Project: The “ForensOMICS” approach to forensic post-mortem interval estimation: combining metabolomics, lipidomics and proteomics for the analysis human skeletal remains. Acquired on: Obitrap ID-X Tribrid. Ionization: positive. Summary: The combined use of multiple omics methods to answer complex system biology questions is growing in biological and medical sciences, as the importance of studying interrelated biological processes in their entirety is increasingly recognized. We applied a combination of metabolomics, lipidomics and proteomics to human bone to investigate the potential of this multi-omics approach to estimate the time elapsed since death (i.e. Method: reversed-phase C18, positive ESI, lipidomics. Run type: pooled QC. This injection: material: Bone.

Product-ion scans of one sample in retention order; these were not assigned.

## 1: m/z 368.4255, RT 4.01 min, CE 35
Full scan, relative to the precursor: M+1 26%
strong (>30%): 368.4251
weak (<5%): 71.0852

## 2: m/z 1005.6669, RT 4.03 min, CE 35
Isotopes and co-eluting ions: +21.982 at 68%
strong (>30%): 582.2911 596.3050 1005.6530 120.0804 646.7252
medium (5-30%): 946.4569 459.6771 578.2926 475.0283 278.9190

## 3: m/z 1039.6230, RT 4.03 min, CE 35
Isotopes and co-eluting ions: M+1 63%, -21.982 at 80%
strong (>30%): 1039.6206
medium (5-30%): 968.5823 855.4998 922.5789 809.4933
weak (<5%): 662.4257 708.4339 545.3724 626.7654 336.7600

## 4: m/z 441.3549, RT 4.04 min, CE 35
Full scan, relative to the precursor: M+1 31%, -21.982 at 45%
strong (>30%): 441.3545
weak (<5%): 89.0593 136.0584 361.2956 206.1622 150.0154 81.1079 414.3055 327.8247 80.9724

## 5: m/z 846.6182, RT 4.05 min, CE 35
strong (>30%): 846.6096
medium (5-30%): 184.0731 674.5040 563.3552 564.3601
weak (<5%): 667.9863 283.2605 806.8419 351.1649 386.7591

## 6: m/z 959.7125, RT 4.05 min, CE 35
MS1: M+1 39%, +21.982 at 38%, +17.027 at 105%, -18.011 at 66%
strong (>30%): 959.7087
medium (5-30%): 703.4758 941.7053 353.2298 750.4776 944.8091
weak (<5%): 687.3354 257.1825 494.8673 245.1560

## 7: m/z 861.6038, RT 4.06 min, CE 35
strong (>30%): 861.6004
medium (5-30%): 773.5150
weak (<5%): 133.0852 353.2272 436.9055 493.2079 211.8100 307.3250 225.7455 158.9908

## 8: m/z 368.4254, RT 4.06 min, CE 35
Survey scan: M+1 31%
strong (>30%): 368.4250
weak (<5%): 173.4615 71.0852

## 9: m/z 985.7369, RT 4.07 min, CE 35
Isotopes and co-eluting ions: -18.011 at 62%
strong (>30%): 985.7275
medium (5-30%): 413.0229 444.9009 172.1201 412.5049 194.1822
weak (<5%): 128.1633

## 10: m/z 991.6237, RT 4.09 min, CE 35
strong (>30%): 963.6341 479.3640 582.2377 553.6068 857.2516 400.0052 195.1383 306.0388 159.0914 132.8634

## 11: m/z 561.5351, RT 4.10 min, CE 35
strong (>30%): 561.5341
medium (5-30%): 543.5249 383.3133
weak (<5%): 516.3687 265.2713 297.2274 293.9073 263.3021 517.4657 150.9335

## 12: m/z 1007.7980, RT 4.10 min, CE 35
strong (>30%): 879.6047 266.9941 921.3351 275.1550

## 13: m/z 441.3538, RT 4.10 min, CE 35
strong (>30%): 441.3546 89.0595 133.0856 207.1259 70.0648
medium (5-30%): 87.0437 215.9099 135.0449 439.8318

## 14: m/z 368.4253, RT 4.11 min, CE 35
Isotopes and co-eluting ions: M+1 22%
strong (>30%): 368.4249
weak (<5%): 248.9698 161.1287 130.0645 102.9757 142.9741 161.9171

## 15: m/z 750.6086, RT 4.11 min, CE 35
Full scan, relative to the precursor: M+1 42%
strong (>30%): 227.2001
medium (5-30%): 86.0960 231.1700 707.5606 477.3961 232.1735
weak (<5%): 448.3987 386.1706 527.0524 234.9443

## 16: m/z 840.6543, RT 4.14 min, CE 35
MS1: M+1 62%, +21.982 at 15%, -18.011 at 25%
strong (>30%): 184.0734 297.0678 828.1152 227.1264 467.3252 388.4055 278.1667 233.1245 192.8262 109.1008

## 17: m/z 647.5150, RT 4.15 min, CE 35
strong (>30%): 184.0730
medium (5-30%): 86.0961 335.2190 124.9995
weak (<5%): 89.0595 107.1095 133.0854 391.2445 537.3784 455.1492

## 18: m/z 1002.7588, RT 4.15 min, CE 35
strong (>30%): 466.1551 519.8621 661.9216 403.1938 228.8170 245.2262 239.1329 447.3954 437.1507 171.8109

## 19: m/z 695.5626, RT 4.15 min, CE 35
strong (>30%): 133.0854 89.0594 293.2109 177.1118 124.0799 155.1064 554.8155 564.3381

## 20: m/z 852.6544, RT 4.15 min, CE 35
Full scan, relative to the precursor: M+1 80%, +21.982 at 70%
strong (>30%): 834.6484 553.4451 518.5908 293.2102 280.2092 266.9116 384.2169 121.1008 159.8878 188.9299

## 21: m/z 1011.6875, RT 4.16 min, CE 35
strong (>30%): 1011.6753 227.1989 878.5887 659.5128 536.8427 418.8636 133.0858 659.0949 639.6874 232.9073

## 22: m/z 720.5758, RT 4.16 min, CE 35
strong (>30%): 184.0741 652.9786 708.1691 513.8209 239.8157 240.2717 260.7802 169.0233 191.1689 183.9883

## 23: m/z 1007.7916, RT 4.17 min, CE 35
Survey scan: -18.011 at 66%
strong (>30%): 764.3383 345.2637 195.8474 198.0412 201.9190 195.1375 138.1475

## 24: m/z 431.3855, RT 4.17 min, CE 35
strong (>30%): 294.8774 183.2005 354.1432 164.9200 324.3383 339.0161 420.8055 176.9934 143.1617 344.8030

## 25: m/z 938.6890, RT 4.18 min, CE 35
strong (>30%): 275.2164 194.0480 243.0033 322.9636 179.8782 117.0736 104.0252

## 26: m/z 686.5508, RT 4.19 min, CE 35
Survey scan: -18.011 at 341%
strong (>30%): 89.0594 133.0856 103.0387 686.5521 341.3056 241.2155 236.9328 137.0302 87.0439 142.1113

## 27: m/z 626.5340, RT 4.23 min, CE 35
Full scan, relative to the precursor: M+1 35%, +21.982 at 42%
strong (>30%): 626.5253 283.2621 89.0594 545.4545 291.1952 447.0443 535.1381 282.7298 555.4467 601.6263

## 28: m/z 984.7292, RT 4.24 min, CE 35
strong (>30%): 984.7145
medium (5-30%): 767.3305 280.1970 492.7096 383.4058 736.7532 545.3976 594.4602 154.9822 169.0871

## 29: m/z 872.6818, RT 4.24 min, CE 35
strong (>30%): 705.2038 401.1531 410.6659 143.8849 204.9772 142.1762 116.1409 95.0858

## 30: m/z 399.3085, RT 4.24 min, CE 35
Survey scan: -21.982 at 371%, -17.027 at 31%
strong (>30%): 399.3080
weak (<5%): 296.2940 389.1587 154.1865 204.9455

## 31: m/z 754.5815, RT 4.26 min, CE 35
strong (>30%): 701.5355 293.2103 497.2191 690.8297 302.9676 271.2669 590.0801 143.9947 143.9882 89.0593

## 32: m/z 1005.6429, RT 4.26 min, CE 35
strong (>30%): 159.0912 977.6462 656.4413 479.3639 588.7765 1003.4752 951.5768 638.5704 717.4955 736.7985

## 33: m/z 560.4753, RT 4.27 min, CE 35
strong (>30%): 560.4711 527.6002 342.1216 526.4661 276.7105

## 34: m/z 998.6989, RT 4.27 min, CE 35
strong (>30%): 998.6993
medium (5-30%): 910.6054 440.8271 692.9775 243.9184 263.0798 886.6198 710.2544 661.2635 193.8081

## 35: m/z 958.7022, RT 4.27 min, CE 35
strong (>30%): 958.7007
medium (5-30%): 740.3508 392.0398 737.0654 445.1290 264.9752 203.1949
weak (<5%): 390.9503 206.8474 134.1385

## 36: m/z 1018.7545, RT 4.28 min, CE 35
strong (>30%): 1018.7445 990.6510
medium (5-30%): 384.4235 370.6898 540.3540 136.0753 354.9952 490.8891 156.9583 152.9852

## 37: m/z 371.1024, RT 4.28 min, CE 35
strong (>30%): 129.0542 285.0098 147.0649 89.0595 101.0594 111.0439 248.2110 71.0853 194.2097 91.0571

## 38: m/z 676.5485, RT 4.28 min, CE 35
strong (>30%): 179.9752 184.0728 379.8121 310.1928 295.2618

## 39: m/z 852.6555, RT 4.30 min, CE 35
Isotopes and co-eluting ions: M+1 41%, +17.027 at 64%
strong (>30%): 227.1271 755.2709 792.1330 237.8786 614.7024 189.9543 161.0689 624.5714 161.1783 137.0956

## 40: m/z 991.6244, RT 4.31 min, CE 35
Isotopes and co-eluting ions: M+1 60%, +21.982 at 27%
strong (>30%): 479.3626 451.3682 159.0913 642.4263 433.3573 963.6318 501.5430 796.8422 478.3259 527.8035

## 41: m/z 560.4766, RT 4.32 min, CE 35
strong (>30%): 560.4694 310.0448 89.9876 259.0148

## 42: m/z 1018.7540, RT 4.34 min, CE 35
strong (>30%): 1018.7455 324.7226 294.3407 347.3160 445.3847 292.2181 512.4958 159.1934 128.9709 104.9358

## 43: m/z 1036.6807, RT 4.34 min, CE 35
strong (>30%): 133.0856 1019.7410 617.4749 618.4797 177.1116 510.6667 341.3410 644.2840 226.0228 598.3925

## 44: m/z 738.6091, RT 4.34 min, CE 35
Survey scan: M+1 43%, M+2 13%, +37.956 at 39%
strong (>30%): 245.1854 86.0960 449.3736 580.4680 421.3790 693.5527
medium (5-30%): 665.5579 227.1749 358.2703 199.1799

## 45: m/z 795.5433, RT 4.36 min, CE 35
strong (>30%): 795.5419
medium (5-30%): 616.7900 379.1051 691.0328 552.1315 658.6423 591.7615 248.9590 183.7757 131.0281

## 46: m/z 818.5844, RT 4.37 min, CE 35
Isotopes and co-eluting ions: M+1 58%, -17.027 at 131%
strong (>30%): 184.0729
medium (5-30%): 818.5878 784.5840 133.0857 334.3533 788.0692 346.8995 135.0609
weak (<5%): 89.0594 93.0697

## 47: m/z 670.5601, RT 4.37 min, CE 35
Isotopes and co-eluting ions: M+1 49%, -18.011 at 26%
strong (>30%): 339.2895 89.0595 467.3727 617.5132 283.2629 670.5546 555.6305 79.0542 337.9443 83.0851

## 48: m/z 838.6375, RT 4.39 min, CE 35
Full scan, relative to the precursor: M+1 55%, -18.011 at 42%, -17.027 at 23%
strong (>30%): 227.1274 615.4960 572.7192 190.8340 835.0322 297.8050 273.1861 239.1554 93.0698 133.1772

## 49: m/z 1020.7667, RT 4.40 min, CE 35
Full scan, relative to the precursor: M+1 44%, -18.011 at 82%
strong (>30%): 621.2776 387.1834 527.4765 709.7014 187.1251 224.8235 378.2349 481.2307 288.8342 142.9392

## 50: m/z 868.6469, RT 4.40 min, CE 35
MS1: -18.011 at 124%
strong (>30%): 187.8662 436.9001 277.7042 210.1821 157.8250 162.7947 175.1834 109.1009 143.0161 102.8725

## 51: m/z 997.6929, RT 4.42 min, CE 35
strong (>30%): 997.6989
medium (5-30%): 689.6918 269.1064 431.0346 447.8285 496.0551 157.9533 131.1391 134.9066 104.9323

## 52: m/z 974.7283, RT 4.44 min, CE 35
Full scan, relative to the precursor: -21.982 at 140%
strong (>30%): 788.7672 897.7864 713.2213 259.2463 869.9772 293.2113 470.4038 382.4191 501.4247 230.1685

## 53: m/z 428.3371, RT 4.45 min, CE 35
strong (>30%): 87.0440 389.9213 165.0908 133.0631 115.1039 304.2813 410.2521 185.8746

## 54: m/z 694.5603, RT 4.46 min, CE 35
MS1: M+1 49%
strong (>30%): 293.2105 631.4910 339.2897 89.0596 531.4043 481.2769 91.8840 528.0057
medium (5-30%): 140.8308

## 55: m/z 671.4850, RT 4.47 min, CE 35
strong (>30%): 671.4846
medium (5-30%): 583.3958 89.0595 293.2107
weak (<5%): 333.2023 133.0855 311.2211 571.3398 609.7843 339.2888

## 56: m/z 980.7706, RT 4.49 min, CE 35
strong (>30%): 375.4358 204.1863 270.1973 615.4967 165.8463

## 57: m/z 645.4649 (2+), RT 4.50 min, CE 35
strong (>30%): 647.4846
weak (<5%): 173.4637 147.3599 335.2184 506.4563 391.2450 147.3698 173.4545 147.3493

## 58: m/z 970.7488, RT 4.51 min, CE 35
strong (>30%): 354.6787 960.8002 476.4838 508.5702 213.1212 180.7895 160.1466 144.8488

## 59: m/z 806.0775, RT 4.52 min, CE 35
strong (>30%): 133.0854 184.0729 89.0594 655.7767 433.9014 264.1517 223.0428 180.8096 122.0646 105.0695

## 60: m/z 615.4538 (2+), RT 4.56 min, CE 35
strong (>30%): 617.4738
medium (5-30%): 173.4622 617.5955 335.2188
weak (<5%): 133.0855 617.4138 445.3198

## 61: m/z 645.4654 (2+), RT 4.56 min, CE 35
strong (>30%): 647.4841
medium (5-30%): 173.4565
weak (<5%): 173.4661 335.2204 1126.7716 443.1864 269.4502 318.0862 562.9809 356.5369

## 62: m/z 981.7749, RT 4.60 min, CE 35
strong (>30%): 927.9506 665.9143 378.7015 442.4839 296.1619 193.7795 207.8665 139.0729 143.8517 115.0095

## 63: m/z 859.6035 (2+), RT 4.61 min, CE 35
strong (>30%): 441.2971
weak (<5%): 173.4576 315.1569 173.4667

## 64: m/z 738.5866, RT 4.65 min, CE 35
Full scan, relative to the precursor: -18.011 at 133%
strong (>30%): 618.4766 556.5083 468.4887 281.0576 122.1102 86.0959 101.1178

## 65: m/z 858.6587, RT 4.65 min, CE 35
strong (>30%): 133.0856 724.6036 237.2256 116.0160 101.1120 104.0621
medium (5-30%): 92.1241

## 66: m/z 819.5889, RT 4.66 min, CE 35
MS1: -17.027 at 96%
strong (>30%): 819.5939 184.0727
medium (5-30%): 711.3456 236.8210 682.6921 387.8513 727.5328 199.0110 147.0926 141.1372

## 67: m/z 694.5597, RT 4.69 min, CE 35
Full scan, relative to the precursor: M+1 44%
strong (>30%): 491.3727 631.4923 293.2108 339.2881 367.2479
medium (5-30%): 694.5623 337.2720 325.0603 340.9666 215.7888

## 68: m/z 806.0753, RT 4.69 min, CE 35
strong (>30%): 133.0855 759.2308 391.0361 238.7283 89.0594 225.0462 224.9140 201.7653 214.0776 119.0137

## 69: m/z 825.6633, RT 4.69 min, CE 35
strong (>30%): 184.0726 305.6883 509.3338 530.4188 561.0554 156.0232 172.0713 147.9863 112.8783
medium (5-30%): 96.8880

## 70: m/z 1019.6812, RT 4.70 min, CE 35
strong (>30%): 582.2905 564.2811
medium (5-30%): 120.0807 389.2193 417.2121 384.7675 1014.6804 961.4358 653.7778 747.4336

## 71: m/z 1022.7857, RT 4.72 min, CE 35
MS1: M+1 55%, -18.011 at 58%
strong (>30%): 843.6304 369.6592 782.2308 376.6735 493.7824 405.9759 178.2152 170.2175 177.0880 122.1441

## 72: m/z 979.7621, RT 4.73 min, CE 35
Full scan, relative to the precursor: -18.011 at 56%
strong (>30%): 615.4929 277.2158 493.3886 849.6951 233.7668 356.7426 962.7631 109.1006 325.8384 491.3677

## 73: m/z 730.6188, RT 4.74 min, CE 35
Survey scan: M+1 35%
strong (>30%): 507.4082 467.3740 535.4280 313.2746 229.1452 133.0863 495.3984 589.4891 227.1291 85.1015

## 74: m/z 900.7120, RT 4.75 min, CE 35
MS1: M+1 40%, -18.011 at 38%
strong (>30%): 306.2062 899.1625 277.2147 574.0414 121.1008 638.8122 109.1009 359.8897 500.9314 821.0795

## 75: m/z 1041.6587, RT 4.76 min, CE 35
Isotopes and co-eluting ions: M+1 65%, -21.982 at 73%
strong (>30%): 1041.6580
medium (5-30%): 894.5900 648.4712
weak (<5%): 848.5798 795.5247 951.6680 850.5613 1023.6516 786.8372 754.6365

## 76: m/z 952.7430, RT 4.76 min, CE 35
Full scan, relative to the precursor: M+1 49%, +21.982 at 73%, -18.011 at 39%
strong (>30%): 277.2160 589.4779 95.0853 507.4064 295.2277 109.1010 767.3325 275.2005 896.6547 293.2111

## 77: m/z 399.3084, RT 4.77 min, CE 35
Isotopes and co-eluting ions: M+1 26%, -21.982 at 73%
strong (>30%): 399.3076
weak (<5%): 71.0853 86.0388

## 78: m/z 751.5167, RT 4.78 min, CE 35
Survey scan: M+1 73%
strong (>30%): 751.5185
weak (<5%): 691.4507 560.1506 255.7581 127.0362 284.8261 148.1382 137.8219 148.9530 157.0956

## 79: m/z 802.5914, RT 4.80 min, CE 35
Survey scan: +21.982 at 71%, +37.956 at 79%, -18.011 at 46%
strong (>30%): 184.0728 802.5825 784.5813
medium (5-30%): 734.5633 124.9995
weak (<5%): 190.0617 280.2982 95.0853 109.1010 197.7700

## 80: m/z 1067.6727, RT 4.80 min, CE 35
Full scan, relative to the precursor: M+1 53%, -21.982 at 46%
strong (>30%): 1067.6740
medium (5-30%): 920.6046 874.6013 1001.4598
weak (<5%): 681.2729 999.7010 1003.5818 945.9763 171.8988 180.8823

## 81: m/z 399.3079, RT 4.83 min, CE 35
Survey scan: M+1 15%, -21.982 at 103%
strong (>30%): 399.3076
weak (<5%): 256.8130 283.7966 116.0830 87.0664 135.9283 86.9288

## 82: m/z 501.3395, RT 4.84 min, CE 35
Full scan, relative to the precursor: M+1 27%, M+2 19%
strong (>30%): 501.3389
medium (5-30%): 443.3346
weak (<5%): 441.1281 395.1883 440.0944 151.0569 193.0327 346.8338 403.3719 117.0903

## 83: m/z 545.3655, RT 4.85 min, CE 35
strong (>30%): 545.3643
weak (<5%): 487.3608 533.3647 290.2622 232.9200 172.1308 141.8177 148.9989 186.8315 260.3063

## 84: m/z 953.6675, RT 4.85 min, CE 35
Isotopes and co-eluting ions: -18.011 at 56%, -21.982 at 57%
strong (>30%): 953.6707
medium (5-30%): 295.2271
weak (<5%): 95.0853 278.2186 588.4700 133.0854 531.7632 687.0632 280.0227 706.2056

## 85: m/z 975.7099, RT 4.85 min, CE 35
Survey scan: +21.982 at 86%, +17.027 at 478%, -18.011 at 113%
strong (>30%): 975.7039
medium (5-30%): 887.6172 618.8799
weak (<5%): 239.8513 648.6412 525.6749 198.9552 104.0002 113.9802

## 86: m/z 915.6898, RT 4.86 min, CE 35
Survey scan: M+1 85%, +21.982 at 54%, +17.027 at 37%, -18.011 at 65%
strong (>30%): 915.6838
medium (5-30%): 645.4666 661.4651
weak (<5%): 771.3909 446.9692 348.4066 132.8246 118.8360 118.8451 93.8773

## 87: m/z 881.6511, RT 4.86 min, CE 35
strong (>30%): 863.6804 863.5951 844.8211 551.3937 93.0695 477.9026 167.1060 95.0851 301.7875 387.6795

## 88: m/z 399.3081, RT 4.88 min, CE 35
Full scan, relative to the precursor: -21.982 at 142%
strong (>30%): 399.3075
weak (<5%): 170.0497 191.9013 129.8309 237.2860 120.9659 304.7073 133.8696 275.1920 188.8090

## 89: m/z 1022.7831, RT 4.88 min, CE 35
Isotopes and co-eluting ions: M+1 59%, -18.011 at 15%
strong (>30%): 935.6110 639.1697 956.3230 278.3165 386.2821 231.9720 160.0665 205.0208 198.8101 227.1801

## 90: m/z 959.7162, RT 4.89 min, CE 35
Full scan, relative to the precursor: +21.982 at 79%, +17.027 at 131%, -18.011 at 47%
strong (>30%): 907.7020 275.1996 629.4739 293.2108 694.3647 936.4559 667.7189 782.6909 268.1848 376.8891

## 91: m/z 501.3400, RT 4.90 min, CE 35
strong (>30%): 501.3387
medium (5-30%): 325.8872 69.0041 365.7001 476.4999 123.0683

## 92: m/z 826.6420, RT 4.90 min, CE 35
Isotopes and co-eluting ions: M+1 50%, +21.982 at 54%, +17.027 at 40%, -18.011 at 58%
strong (>30%): 184.0729 467.3730
medium (5-30%): 109.1008 382.3641 218.1583 261.7539 247.9856 301.8232 134.8521 100.9548

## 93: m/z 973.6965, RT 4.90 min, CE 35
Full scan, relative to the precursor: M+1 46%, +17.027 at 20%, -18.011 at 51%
strong (>30%): 887.6158 277.2155 495.6868 654.0098 503.1212 859.5923 503.1671 608.6605
medium (5-30%): 294.7360 98.9473

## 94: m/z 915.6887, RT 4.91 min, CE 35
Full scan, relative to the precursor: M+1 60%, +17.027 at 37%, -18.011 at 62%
strong (>30%): 915.6848
medium (5-30%): 353.2303 585.4467
weak (<5%): 910.8038 661.4711 360.9341 473.2068 156.1016 161.0369 140.1704

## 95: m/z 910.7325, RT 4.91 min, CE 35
strong (>30%): 291.2165 493.3912 182.1258 695.5216 212.1647 133.8896 125.1354 99.0098 93.0696 99.0746

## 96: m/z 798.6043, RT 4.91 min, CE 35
strong (>30%): 525.3414 467.3738 605.4776 109.1008 591.4954 293.2116 95.0852 313.2725 121.1008 388.3732

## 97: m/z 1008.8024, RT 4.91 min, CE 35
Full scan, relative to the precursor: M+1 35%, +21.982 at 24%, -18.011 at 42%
strong (>30%): 133.0856 615.4968 503.8759 677.1156 244.2025 673.4053 327.3151 216.8651 192.8872 175.8255

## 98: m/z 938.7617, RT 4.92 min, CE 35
strong (>30%): 628.0898 187.8607 714.9067 533.8815 230.8239 520.3881 853.6130 341.0870 340.1125 199.1053

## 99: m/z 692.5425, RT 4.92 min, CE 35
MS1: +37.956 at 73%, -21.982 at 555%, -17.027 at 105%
strong (>30%): 184.0729
medium (5-30%): 86.0963 504.3364 336.8080 662.2212 323.7870 99.9250

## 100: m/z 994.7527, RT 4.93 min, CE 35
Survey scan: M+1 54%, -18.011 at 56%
strong (>30%): 109.1007 261.2208 699.2407 718.3117 105.0691 133.1008 551.6687 119.0850 530.1533 607.5901
